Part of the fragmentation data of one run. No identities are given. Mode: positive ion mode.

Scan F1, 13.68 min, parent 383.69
81.15; 11% | 83.17; 11% | 93.16; 10% | 95.18; 22% | 97.20; 11% |
109.21; 18% | 121.22; 15% | 123.24; 15% | 135.25; 11% | 135.91; 6% |
146.84; 7% | 146.85; 7% | 146.86; 7% | 173.54; 12% | 211.04; 6% |
214.01; 6% | 226.12; 6% | 305.59; 15% | 315.58; 10% | 333.61; 91% |
334.61; 16% | 338.68; 30% | 343.47; 100% | 351.64; 11% | 365.67; 9% |
380.13; 6% | 380.67; 6% | 383.66; 37%

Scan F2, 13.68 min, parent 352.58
71.16; 4% | 81.15; 4% | 89.15; 8% | 111.15; 6% | 151.13; 2% |
173.54; 4% | 195.32; 6% | 236.38; 5% | 242.52; 13% | 292.50; 30% |
293.50; 4% | 310.52; 10% | 335.59; 4% | 335.61; 6% | 338.55; 32% |
339.55; 8% | 352.58; 100% | 352.67; 3%

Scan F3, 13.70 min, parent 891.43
101.16; 8% | 106.79; 7% | 110.29; 7% | 123.41; 10% | 134.57; 9% |
149.77; 10% | 173.54; 100% | 173.55; 22% | 173.56; 11% | 185.31; 9% |
191.74; 11% | 206.74; 10% | 313.58; 44% | 314.59; 19% | 322.02; 13% |
337.61; 16% | 391.65; 15% | 435.09; 12% | 475.43; 12% | 727.51; 12% |
775.16; 13%

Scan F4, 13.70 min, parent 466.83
70.94; 3% | 71.16; 9% | 81.15; 9% | 83.17; 6% | 87.13; 100% |
89.15; 29% | 95.18; 11% | 103.14; 5% | 109.21; 10% | 121.22; 5% |
131.20; 5% | 133.22; 21% | 135.25; 6% | 173.54; 19% | 211.42; 8% |
239.39; 43% | 253.38; 8% | 255.49; 6% | 399.72; 3% | 403.72; 3% |
406.34; 3% | 417.72; 3% | 417.75; 3% | 425.73; 3% | 449.75; 6% |
466.79; 14% | 466.84; 5% | 466.87; 8%

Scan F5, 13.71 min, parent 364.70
71.16; 6% | 73.10; 13% | 85.19; 3% | 89.15; 65% | 90.15; 2% |
107.18; 3% | 117.17; 10% | 130.22; 4% | 133.22; 13% | 151.25; 100% |
152.25; 5% | 173.54; 4% | 179.27; 3% | 319.60; 3% | 333.57; 3% |
333.61; 2% | 347.62; 2%

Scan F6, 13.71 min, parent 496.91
89.15; 55% | 90.15; 2% | 130.22; 5% | 133.22; 48% | 134.22; 3% |
177.29; 15% | 195.32; 4% | 239.39; 4% | 283.46; 100% | 284.46; 15% |
479.87; 3% | 496.91; 5%

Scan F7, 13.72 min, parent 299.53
57.13; 4% | 58.12; 6% | 58.96; 3% | 65.37; 3% | 81.03; 4% |
86.93; 2% | 89.15; 7% | 91.02; 3% | 92.70; 2% | 95.18; 3% |
98.04; 3% | 114.97; 2% | 122.94; 3% | 126.16; 3% | 133.22; 4% |
173.54; 16% | 185.07; 3% | 239.41; 3% | 258.50; 3% | 258.54; 21% |
283.46; 6% | 299.46; 4% | 299.50; 6% | 299.53; 100% | 299.65; 14%

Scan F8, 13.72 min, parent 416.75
69.14; 8% | 81.15; 12% | 95.18; 17% | 109.21; 11% | 121.22; 9% |
149.17; 4% | 279.54; 9% | 307.57; 33% | 317.56; 38% | 318.57; 7% |
335.59; 100% | 336.59; 18% | 339.63; 7% | 349.62; 8% | 353.62; 68% |
354.62; 12% | 367.65; 45% | 368.65; 8% | 399.71; 5%

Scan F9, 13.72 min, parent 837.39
95.18; 8% | 105.93; 7% | 133.34; 6% | 143.97; 6% | 144.83; 6% |
148.12; 7% | 160.44; 7% | 171.42; 7% | 173.54; 18% | 173.54; 100% |
197.92; 8% | 263.50; 10% | 267.21; 8% | 277.81; 9% | 282.37; 9% |
309.58; 10% | 313.58; 71% | 314.59; 43% | 318.20; 10% | 337.61; 30% |
338.61; 25% | 341.14; 8% | 541.83; 11% | 551.51; 9% | 562.05; 8% |
564.85; 10% | 577.08; 33% | 687.75; 10%

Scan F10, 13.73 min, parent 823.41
109.21; 11% | 132.52; 7% | 134.91; 8% | 141.25; 7% | 150.85; 8% |
156.46; 7% | 160.71; 7% | 173.54; 17% | 173.54; 100% | 177.64; 7% |
180.80; 8% | 229.37; 28% | 277.49; 12% | 313.58; 88% | 314.59; 27% |
322.28; 8% | 410.11; 9% | 467.84; 37% | 468.84; 21% | 507.91; 31% |
508.91; 15% | 559.22; 10% | 590.07; 13% | 591.07; 11% | 599.85; 11% |
712.09; 28% | 717.06; 9% | 818.97; 10%

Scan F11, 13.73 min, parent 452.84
89.15; 43% | 130.22; 4% | 133.22; 36% | 151.25; 4% | 177.29; 7% |
195.32; 4% | 239.39; 100% | 240.39; 8% | 435.80; 2%

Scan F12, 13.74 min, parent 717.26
87.13; 8% | 89.15; 100% | 90.15; 11% | 91.15; 4% | 104.54; 5% |
109.21; 6% | 124.95; 5% | 131.20; 6% | 133.22; 86% | 134.22; 18% |
140.89; 5% | 173.54; 56% | 177.29; 25% | 221.36; 5% | 259.03; 6% |
259.35; 5% | 331.71; 5% | 348.00; 6% | 503.77; 7% | 503.81; 26% |
504.81; 59% | 505.82; 18% | 524.99; 6% | 684.08; 7% | 690.81; 6%

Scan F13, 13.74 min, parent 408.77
89.15; 43% | 107.18; 4% | 130.22; 4% | 133.22; 27% | 151.25; 5% |
177.29; 5% | 195.32; 100% | 196.32; 7%

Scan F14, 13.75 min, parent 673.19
87.13; 7% | 89.15; 100% | 90.15; 3% | 130.22; 3% | 131.20; 4% |
133.22; 88% | 134.22; 6% | 173.54; 3% | 175.27; 2% | 177.29; 28% |
178.29; 2% | 221.36; 5% | 265.43; 2% | 283.46; 2% | 309.50; 3% |
371.60; 2% | 415.67; 4% | 459.74; 78% | 460.74; 20% | 656.15; 3% |
673.19; 48%

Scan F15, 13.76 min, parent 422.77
71.16; 4% | 85.19; 2% | 87.13; 100% | 88.13; 4% | 89.15; 9% |
95.18; 2% | 109.21; 3% | 133.22; 4% | 173.54; 5% | 195.32; 14% |
405.72; 4% | 422.72; 5% | 422.77; 2%

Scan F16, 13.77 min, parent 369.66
69.14; 1% | 74.30; 1% | 81.15; 1% | 95.18; 2% | 101.08; 1% |
109.21; 1% | 137.23; 1% | 173.54; 4% | 173.56; 1% | 177.27; 2% |
217.87; 1% | 286.54; 1% | 308.60; 2% | 319.58; 1% | 324.65; 6% |
361.90; 1% | 369.61; 40% | 369.66; 100% | 369.69; 2% | 369.75; 5% |
369.79; 30%

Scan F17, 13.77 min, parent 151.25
73.55; 5% | 87.09; 18% | 89.15; 100% | 89.60; 8% | 98.61; 18% |
110.13; 15% | 114.08; 10% | 114.44; 6% | 118.08; 5% | 130.22; 6% |
133.22; 5% | 146.83; 5% | 146.84; 10% | 146.85; 9% | 146.91; 5% |
151.25; 6% | 151.26; 19% | 151.27; 42%

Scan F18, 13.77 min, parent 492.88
95.18; 6% | 109.21; 7% | 121.22; 6% | 123.24; 4% | 135.25; 6% |
150.92; 3% | 157.24; 5% | 163.24; 6% | 173.55; 13% | 193.93; 3% |
201.31; 15% | 243.40; 8% | 257.43; 100% | 258.43; 13% | 275.42; 5% |
327.58; 4% | 331.54; 11% | 343.47; 5% | 377.93; 2% | 418.21; 2% |
492.83; 14% | 492.86; 10%

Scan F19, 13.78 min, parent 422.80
69.14; 3% | 71.16; 6% | 81.15; 3% | 85.19; 4% | 87.13; 100% |
88.13; 3% | 89.15; 18% | 95.18; 5% | 109.21; 7% | 121.22; 3% |
127.24; 3% | 133.22; 10% | 135.25; 3% | 173.54; 9% | 177.29; 3% |
195.32; 34% | 405.72; 5% | 422.71; 9% | 422.80; 3%

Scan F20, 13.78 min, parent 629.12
87.13; 6% | 89.15; 96% | 90.15; 3% | 130.22; 9% | 131.20; 3% |
133.22; 97% | 134.22; 5% | 173.54; 4% | 175.27; 3% | 177.29; 29% |
221.36; 5% | 239.39; 3% | 283.46; 3% | 327.53; 4% | 371.60; 5% |
415.67; 100% | 416.67; 20% | 612.08; 4% | 629.12; 49%

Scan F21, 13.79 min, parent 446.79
81.15; 17% | 97.20; 31% | 107.19; 20% | 121.22; 32% | 125.22; 47% |
139.25; 39% | 153.24; 16% | 163.31; 17% | 185.30; 24% | 189.30; 23% |
203.33; 100% | 217.36; 73% | 231.39; 23% | 245.42; 19% | 259.45; 50% |
273.48; 59% | 369.67; 7% | 379.70; 7% | 415.72; 53% | 416.72; 12% |
429.75; 19%

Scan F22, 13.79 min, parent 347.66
71.16; 6% | 81.15; 4% | 89.15; 100% | 91.07; 5% | 93.16; 4% |
95.18; 6% | 107.18; 6% | 107.19; 4% | 113.17; 11% | 130.22; 5% |
133.22; 15% | 142.02; 3% | 143.99; 3% | 146.84; 5% | 146.85; 5% |
151.25; 74% | 153.39; 3% | 173.54; 4% | 194.09; 3% | 216.67; 4% |
272.37; 4% | 347.60; 8%

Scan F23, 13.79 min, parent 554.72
73.12; 11% | 91.15; 8% | 114.19; 29% | 173.54; 5% | 223.28; 65% |
224.29; 12% | 225.27; 24% | 226.27; 3% | 264.35; 7% | 266.33; 3% |
269.24; 4% | 285.29; 37% | 286.29; 9% | 297.38; 9% | 298.38; 2% |
299.36; 43% | 300.36; 11% | 303.32; 3% | 308.33; 6% | 322.40; 5% |
326.36; 5% | 355.42; 100% | 356.42; 39% | 359.38; 4% | 371.47; 79% |
372.47; 35% | 373.45; 7% | 374.45; 4%

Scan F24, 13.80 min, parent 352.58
89.15; 3% | 173.54; 3% | 173.55; 3% | 195.32; 3% | 236.38; 2% |
262.42; 2% | 277.46; 2% | 292.50; 38% | 293.50; 6% | 310.52; 9% |
335.61; 2% | 338.55; 65% | 339.55; 12% | 352.55; 2% | 352.58; 100% |
352.60; 2%

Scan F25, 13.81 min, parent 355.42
71.13; 10% | 73.12; 22% | 76.78; 6% | 81.15; 10% | 83.17; 6% |
84.30; 7% | 91.15; 46% | 95.18; 9% | 109.21; 10% | 114.19; 17% |
137.23; 7% | 156.83; 5% | 170.99; 6% | 173.54; 38% | 248.40; 6% |
285.29; 48% | 286.29; 9% | 309.21; 9% | 340.07; 7% | 355.42; 54% |
355.58; 14% | 355.61; 6% | 355.63; 100% | 355.76; 5%

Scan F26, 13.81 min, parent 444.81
69.14; 16% | 81.15; 25% | 83.17; 25% | 95.18; 40% | 109.21; 39% |
121.22; 19% | 123.24; 29% | 133.23; 14% | 135.25; 17% | 137.27; 17% |
149.28; 16% | 229.41; 16% | 327.59; 23% | 335.63; 25% | 345.62; 47% |
349.66; 71% | 350.66; 14% | 359.65; 28% | 363.65; 56% | 364.65; 12% |
367.68; 14% | 377.68; 56% | 381.68; 17% | 395.71; 100% | 396.71; 19% |
413.74; 11% | 427.77; 22% | 444.78; 27%

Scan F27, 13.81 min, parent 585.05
87.13; 3% | 89.15; 94% | 90.15; 4% | 130.22; 9% | 133.22; 90% |
134.22; 7% | 173.54; 4% | 177.29; 27% | 178.29; 2% | 221.36; 5% |
239.39; 2% | 283.46; 7% | 327.53; 5% | 371.60; 100% | 372.60; 22% |
568.01; 5% | 569.01; 2% | 585.05; 32%

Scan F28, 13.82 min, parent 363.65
69.14; 3% | 89.15; 28% | 119.20; 3% | 133.22; 5% | 133.23; 3% |
135.25; 3% | 151.25; 47% | 173.54; 3% | 175.32; 3% | 179.32; 3% |
191.33; 7% | 303.57; 23% | 304.57; 4% | 331.59; 100% | 332.60; 21% |
363.65; 11%

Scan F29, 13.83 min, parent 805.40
88.94; 5% | 89.15; 17% | 97.32; 9% | 101.44; 8% | 103.53; 7% |
104.09; 7% | 113.18; 7% | 128.07; 8% | 133.22; 20% | 150.48; 10% |
173.52; 9% | 173.54; 100% | 173.55; 21% | 173.56; 11% | 177.29; 10% |
185.46; 13% | 313.58; 15% | 314.98; 12% | 344.09; 13% | 370.22; 12% |
430.61; 13% | 436.15; 12% | 459.64; 12% | 497.33; 15% | 761.28; 13%

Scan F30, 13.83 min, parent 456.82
81.15; 35% | 83.17; 30% | 85.15; 27% | 95.18; 43% | 97.20; 36% |
109.21; 66% | 121.22; 48% | 123.24; 45% | 135.25; 25% | 149.28; 71% |
173.54; 28% | 203.33; 37% | 205.40; 58% | 217.36; 100% | 223.43; 41% |
357.63; 25% | 375.66; 48% | 376.67; 14% | 389.69; 34% | 407.72; 94% |
407.75; 14% | 408.72; 25% | 421.75; 22% | 425.75; 11% | 439.78; 51% |
456.73; 11% | 456.77; 10%

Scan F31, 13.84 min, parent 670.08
80.90; 2% | 81.15; 5% | 87.75; 3% | 95.18; 4% | 97.20; 3% |
109.21; 4% | 133.22; 3% | 135.25; 3% | 140.31; 3% | 146.85; 3% |
146.85; 3% | 173.55; 3% | 219.70; 2% | 226.54; 2% | 283.54; 3% |
321.80; 2% | 381.03; 3% | 399.33; 3% | 413.59; 6% | 497.80; 18% |
498.81; 5% | 670.09; 100% | 670.29; 3%

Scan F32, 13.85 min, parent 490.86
81.15; 11% | 84.11; 5% | 95.18; 10% | 97.20; 8% | 109.21; 8% |
112.15; 4% | 157.28; 14% | 163.31; 8% | 171.31; 100% | 172.31; 11% |
173.54; 29% | 185.34; 8% | 187.95; 5% | 241.42; 8% | 255.45; 14% |
259.45; 8% | 285.49; 72% | 286.49; 12% | 299.52; 13% | 396.86; 5% |
490.81; 8% | 490.84; 19%

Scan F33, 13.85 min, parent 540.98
87.13; 3% | 89.15; 79% | 90.15; 3% | 130.22; 8% | 133.22; 76% |
134.22; 6% | 173.54; 2% | 177.29; 19% | 221.36; 4% | 239.39; 5% |
283.46; 5% | 327.53; 100% | 328.53; 20% | 523.94; 5% | 524.94; 3% |
540.98; 17%

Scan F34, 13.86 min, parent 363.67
71.16; 3% | 89.15; 62% | 95.18; 3% | 107.18; 4% | 130.22; 4% |
133.22; 13% | 133.23; 3% | 151.25; 100% | 163.27; 3% | 175.32; 3% |
191.33; 5% | 195.32; 4% | 303.57; 12% | 331.59; 69% | 332.60; 17% |
363.65; 8%

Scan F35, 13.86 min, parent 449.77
85.19; 2% | 95.18; 3% | 109.21; 2% | 121.22; 2% | 123.24; 2% |
129.89; 1% | 141.27; 11% | 149.17; 2% | 152.98; 1% | 173.54; 3% |
173.55; 14% | 184.22; 1% | 241.46; 4% | 255.48; 2% | 257.43; 9% |
258.43; 14% | 288.25; 1% | 288.47; 4% | 313.55; 2% | 314.55; 4% |
342.61; 2% | 431.75; 2% | 449.77; 100% | 449.80; 5%

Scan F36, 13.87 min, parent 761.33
84.34; 5% | 89.15; 28% | 92.36; 6% | 97.72; 6% | 100.47; 5% |
107.24; 5% | 108.97; 6% | 131.78; 7% | 133.22; 28% | 133.62; 7% |
169.11; 8% | 173.54; 100% | 174.75; 10% | 175.47; 10% | 201.33; 10% |
245.43; 9% | 397.60; 9% | 397.63; 9% | 548.88; 11% | 599.00; 10% |
603.21; 10% | 745.30; 14% | 758.06; 11%

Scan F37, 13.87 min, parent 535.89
74.67; 6% | 79.80; 6% | 81.15; 7% | 95.18; 13% | 103.84; 5% |
109.21; 7% | 110.42; 6% | 120.32; 6% | 133.23; 9% | 146.84; 7% |
146.85; 13% | 146.86; 6% | 146.86; 5% | 167.24; 8% | 173.55; 9% |
217.41; 6% | 229.37; 10% | 274.05; 6% | 280.54; 17% | 404.80; 6% |
427.32; 6% | 467.02; 6% | 472.26; 8% | 490.29; 7% | 495.80; 7% |
501.85; 7% | 535.89; 100% | 535.93; 34%

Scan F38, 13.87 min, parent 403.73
95.18; 2% | 105.14; 9% | 127.20; 2% | 147.24; 16% | 148.22; 100% |
149.23; 7% | 165.27; 47% | 166.27; 4% | 173.54; 10% | 281.57; 28% |
282.56; 11% | 282.58; 4% | 403.73; 29%

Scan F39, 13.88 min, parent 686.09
89.88; 1% | 95.18; 2% | 95.59; 2% | 95.78; 2% | 113.62; 1% |
121.05; 2% | 134.66; 2% | 145.19; 2% | 147.21; 1% | 152.51; 2% |
173.53; 3% | 173.54; 12% | 173.56; 2% | 227.57; 2% | 346.28; 2% |
429.60; 6% | 497.80; 16% | 498.81; 6% | 598.91; 5% | 599.91; 2% |
623.37; 2% | 638.01; 2% | 686.00; 5% | 686.09; 100%

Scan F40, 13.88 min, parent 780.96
114.19; 40% | 167.22; 21% | 173.54; 24% | 223.28; 63% | 225.27; 30% |
285.29; 54% | 297.38; 18% | 299.36; 43% | 301.34; 13% | 343.34; 14% |
345.32; 35% | 355.42; 83% | 356.42; 23% | 357.40; 51% | 359.38; 100% |
360.39; 37% | 368.36; 16% | 371.47; 40% | 372.47; 14% | 415.45; 88% |
416.45; 21% | 419.41; 69% | 420.41; 32% | 429.51; 12% | 431.50; 20% |
489.54; 44% | 490.54; 17% | 505.59; 20%

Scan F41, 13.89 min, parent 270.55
58.12; 5% | 60.39; 3% | 63.07; 4% | 67.35; 4% | 70.80; 3% |
86.04; 3% | 99.44; 3% | 102.19; 4% | 111.11; 3% | 111.83; 3% |
116.22; 4% | 127.66; 3% | 156.75; 4% | 158.35; 4% | 173.54; 20% |
230.48; 14% | 230.98; 4% | 235.37; 3% | 240.91; 3% | 270.55; 100% |
270.58; 76%

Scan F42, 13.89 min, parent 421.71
69.14; 6% | 83.17; 10% | 87.13; 7% | 89.15; 31% | 95.18; 7% |
109.21; 11% | 133.22; 19% | 146.84; 6% | 146.85; 6% | 146.86; 3% |
149.17; 4% | 173.54; 8% | 195.32; 41% | 199.31; 8% | 202.93; 4% |
237.36; 7% | 239.39; 13% | 265.42; 6% | 281.43; 8% | 309.45; 10% |
354.44; 4% | 365.57; 17% | 371.66; 5% | 389.69; 6% | 421.71; 100%

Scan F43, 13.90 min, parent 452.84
89.15; 47% | 130.22; 5% | 133.22; 42% | 151.25; 5% | 177.29; 8% |
195.32; 4% | 239.39; 100% | 240.39; 8% | 435.80; 5%

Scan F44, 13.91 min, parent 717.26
83.17; 6% | 85.19; 10% | 87.13; 9% | 89.15; 100% | 92.12; 4% |
101.16; 4% | 107.09; 4% | 112.44; 5% | 133.22; 85% | 141.81; 4% |
146.84; 8% | 146.85; 8% | 146.86; 7% | 150.60; 5% | 162.93; 4% |
173.54; 9% | 177.29; 30% | 184.33; 5% | 205.60; 4% | 212.85; 5% |
269.20; 5% | 327.58; 5% | 503.81; 41% | 504.81; 13% | 700.22; 16% |
701.23; 17% | 717.27; 49%

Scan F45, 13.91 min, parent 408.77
89.15; 43% | 107.18; 4% | 130.22; 4% | 133.22; 28% | 151.25; 6% |
177.29; 6% | 195.32; 100% | 196.32; 7% | 391.73; 4%

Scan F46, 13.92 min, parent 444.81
69.14; 10% | 81.15; 25% | 83.17; 14% | 95.18; 35% | 97.20; 10% |
109.21; 23% | 121.22; 11% | 123.24; 27% | 137.27; 11% | 187.32; 24% |
201.35; 12% | 215.38; 16% | 317.60; 13% | 335.63; 20% | 345.62; 45% |
349.66; 34% | 350.66; 7% | 359.65; 9% | 363.65; 86% | 364.65; 20% |
367.69; 11% | 377.68; 24% | 381.68; 13% | 395.71; 100% | 396.71; 20% |
413.74; 7% | 427.77; 21% | 444.78; 9%

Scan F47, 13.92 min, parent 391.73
71.16; 6% | 87.13; 6% | 89.15; 89% | 90.15; 3% | 107.18; 6% |
129.22; 3% | 130.22; 8% | 133.22; 48% | 149.17; 5% | 151.25; 10% |
173.54; 4% | 173.55; 7% | 177.29; 9% | 195.32; 100% | 196.32; 5% |
213.40; 9% | 359.61; 4% | 391.67; 8%

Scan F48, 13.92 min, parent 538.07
173.55; 2% | 281.57; 32% | 282.56; 100% | 283.56; 22% | 299.60; 33% |
300.61; 8% | 537.91; 5% | 538.07; 29%

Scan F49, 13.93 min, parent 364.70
69.14; 4% | 71.16; 15% | 72.16; 8% | 85.19; 12% | 89.15; 84% |
90.15; 22% | 101.16; 4% | 107.18; 4% | 109.21; 4% | 133.22; 14% |
135.00; 3% | 146.85; 5% | 146.86; 4% | 146.86; 4% | 151.25; 100% |
152.25; 38% | 171.18; 3% | 173.54; 6% | 195.32; 5% | 208.20; 3% |
208.75; 3% | 272.54; 8% | 333.61; 5% | 348.67; 3% | 360.33; 3%

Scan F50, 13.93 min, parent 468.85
69.14; 2% | 89.15; 64% | 95.18; 2% | 109.21; 3% | 123.24; 2% |
130.22; 5% | 133.22; 47% | 134.22; 4% | 173.54; 7% | 177.29; 15% |
195.32; 4% | 239.39; 9% | 283.46; 100% | 284.46; 14% | 387.71; 2% |
419.73; 3% | 433.76; 2% | 451.81; 7% | 468.85; 6%

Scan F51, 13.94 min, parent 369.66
81.15; 2% | 86.15; 1% | 93.47; 1% | 109.21; 1% | 173.54; 2% |
173.55; 2% | 253.09; 1% | 305.99; 1% | 307.37; 1% | 308.60; 2% |
312.29; 1% | 324.65; 3% | 369.61; 2% | 369.66; 100% | 369.75; 3% |
369.79; 21%

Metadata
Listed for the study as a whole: Synechococcus, environmental samples
Acquired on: Orbitrap ID-X
Run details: method: Orbitrap ID-X, positive mode, MS2; extract: PPL solid-phase extraction
Project: DOM Interlab-LCMS 2021 - lab13
Accession: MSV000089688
